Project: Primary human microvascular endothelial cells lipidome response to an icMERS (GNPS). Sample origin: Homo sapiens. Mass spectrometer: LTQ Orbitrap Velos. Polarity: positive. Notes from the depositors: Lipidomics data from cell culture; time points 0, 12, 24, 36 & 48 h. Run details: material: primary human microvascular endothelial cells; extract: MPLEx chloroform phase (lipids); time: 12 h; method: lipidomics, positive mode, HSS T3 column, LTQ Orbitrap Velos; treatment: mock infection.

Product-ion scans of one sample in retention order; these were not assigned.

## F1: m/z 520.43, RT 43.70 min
[502.532, 999] [503.438, 441] [461.415, 82] [457.455, 78] [484.584, 75] [485.492, 71] [447.415, 66] [462.399, 60] [512.110, 56] [474.516, 56] [475.545, 55] [436.314, 49] [414.489, 46] [264.231, 44] [504.446, 40]

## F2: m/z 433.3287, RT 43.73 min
[289.079, 999] [275.094, 950] [141.067, 759] [127.075, 659] [149.023, 449] [85.103, 403] [293.173, 229] [307.257, 212] [99.097, 180] [415.338, 147]

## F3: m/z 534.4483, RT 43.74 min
[516.596, 999] [517.453, 369] [447.354, 139] [478.374, 123] [474.443, 109] [444.336, 104] [460.482, 80] [476.248, 67] [283.283, 56] [489.480, 52] [394.477, 50] [135.083, 49] [361.271, 47] [472.511, 46] [226.136, 45] [488.528, 43] [152.046, 43] [479.305, 42]

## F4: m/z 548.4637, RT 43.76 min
[493.290, 999] [530.513, 642] [531.468, 331] [513.559, 95] [488.594, 67] [211.179, 60] [437.317, 53] [492.485, 53] [503.398, 49] [502.724, 42] [490.504, 40]

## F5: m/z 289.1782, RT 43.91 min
[271.201, 999] [272.236, 308] [247.095, 260] [233.106, 238] [227.133, 154] [121.130, 121] [149.124, 118] [253.306, 114] [207.224, 111] [229.204, 96] [243.189, 92] [177.216, 87] [273.077, 85] [181.207, 85] [123.149, 79] [261.291, 73] [234.192, 62] [187.138, 61]

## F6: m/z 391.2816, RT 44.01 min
[279.123, 999] [149.023, 982] [113.086, 327] [166.982, 198] [261.017, 157] [71.079, 140] [373.387, 125] [335.328, 42]

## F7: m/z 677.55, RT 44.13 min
[184.073, 999] [185.076, 286] [186.077, 141]

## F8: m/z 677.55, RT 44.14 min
[184.077, 999] [185.050, 225] [659.640, 135] [186.047, 116] [621.553, 63]

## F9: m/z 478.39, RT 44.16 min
[433.386, 999] [460.406, 336] [308.371, 161] [461.463, 141] [432.752, 110] [462.480, 89] [404.416, 49] [210.194, 41]

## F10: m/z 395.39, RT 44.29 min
[377.383, 999] [359.391, 406] [149.161, 186] [123.113, 146] [109.138, 136] [111.140, 108] [151.167, 97] [233.240, 84] [339.381, 80] [378.264, 77] [337.416, 69] [177.226, 68] [163.138, 58] [165.188, 54] [139.126, 45] [319.372, 42]

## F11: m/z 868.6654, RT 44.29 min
[255.231, 999] [227.199, 967]

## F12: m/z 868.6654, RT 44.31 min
[255.218, 999] [227.149, 722] [850.656, 83] [851.616, 66]

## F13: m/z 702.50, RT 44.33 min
[184.052, 999] [185.037, 142] [684.751, 114] [643.516, 63]

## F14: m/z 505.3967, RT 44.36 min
[487.439, 999] [407.465, 242] [488.470, 214] [445.507, 161] [385.262, 157] [459.751, 115] [405.384, 101] [247.138, 97] [469.440, 89] [277.163, 82] [446.495, 71] [255.273, 66] [460.401, 63] [223.254, 58] [283.000, 58] [279.297, 55] [348.336, 55] [233.173, 53]

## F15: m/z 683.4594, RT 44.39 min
[184.072, 999] [370.402, 182] [314.341, 175] [262.254, 67] [341.975, 50] [405.225, 49] [395.479, 48] [559.642, 47] [424.062, 45] [250.106, 40]

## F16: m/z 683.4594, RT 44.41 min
[666.437, 999] [665.456, 676] [370.449, 671] [184.131, 452] [571.590, 357] [624.584, 351] [627.478, 285] [429.145, 247] [625.442, 217] [637.474, 204] [623.607, 167] [595.436, 148] [355.198, 144] [558.566, 140] [552.975, 134] [671.561, 133] [542.483, 128] [647.634, 127]

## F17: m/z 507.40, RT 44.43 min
[489.456, 999] [451.311, 81] [448.425, 76] [490.325, 61] [447.448, 59] [471.559, 56] [461.491, 46] [329.399, 45]

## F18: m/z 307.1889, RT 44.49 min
[149.005, 999] [167.015, 334] [141.100, 271] [289.250, 254] [99.124, 109] [71.093, 108] [251.107, 58]

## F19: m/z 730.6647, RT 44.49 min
[184.072, 999] [185.076, 145] [207.997, 62] [186.075, 51]

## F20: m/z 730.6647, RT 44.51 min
[284.327, 999] [184.048, 107] [712.699, 51] [713.642, 47]

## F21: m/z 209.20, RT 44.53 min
[191.075, 999] [149.071, 915] [166.980, 554] [182.208, 68]

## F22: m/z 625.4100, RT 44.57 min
[607.433, 999] [533.352, 455] [517.376, 362] [515.367, 290] [569.364, 176] [339.309, 163] [251.103, 115] [341.137, 102] [503.422, 85] [411.357, 85] [568.481, 45] [201.104, 44]

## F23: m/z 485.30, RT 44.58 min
[149.059, 999] [123.116, 990] [222.023, 641] [406.786, 589] [381.696, 570] [329.815, 556] [483.367, 511] [284.330, 505] [386.765, 501] [481.476, 483]

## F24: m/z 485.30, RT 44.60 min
[468.446, 999] [467.535, 678] [466.861, 345] [429.284, 298] [449.491, 108] [450.499, 91] [340.316, 90] [427.497, 87] [397.489, 67] [430.293, 61] [425.405, 58] [321.149, 55] [476.546, 54] [298.789, 53] [311.727, 52] [412.378, 50] [201.128, 46] [356.435, 46]

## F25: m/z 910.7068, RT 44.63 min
[283.018, 999] [284.021, 165] [650.518, 114] [628.535, 93] [341.303, 58] [255.230, 54] [265.007, 40]

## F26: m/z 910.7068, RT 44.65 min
[650.601, 999] [651.623, 630] [282.964, 319] [649.567, 210] [629.602, 63] [284.135, 54] [628.607, 44]

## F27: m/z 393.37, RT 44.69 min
[393.371, 999] [183.137, 616] [137.132, 615] [375.360, 576] [123.116, 518] [109.100, 431] [95.085, 323] [151.147, 298] [111.116, 255] [97.100, 245] [165.163, 240] [179.178, 214] [141.090, 167] [165.126, 164] [197.153, 162] [207.173, 160] [221.189, 145] [225.184, 144]

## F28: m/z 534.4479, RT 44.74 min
[516.497, 999] [517.451, 223] [361.249, 74] [447.482, 59] [446.704, 57] [498.600, 56] [294.310, 54] [350.327, 51] [473.474, 50] [479.423, 43] [503.432, 41] [499.423, 41] [478.405, 40]

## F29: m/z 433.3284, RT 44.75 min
[275.080, 999] [289.121, 892] [141.149, 728] [127.115, 697] [293.172, 228] [307.207, 224] [148.994, 211] [99.097, 175] [415.375, 172]

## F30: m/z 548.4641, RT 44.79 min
[493.264, 999] [530.459, 779] [531.431, 525] [513.532, 253] [394.482, 129] [488.513, 120] [490.385, 102] [437.307, 80] [503.245, 80] [265.288, 66] [415.053, 45]
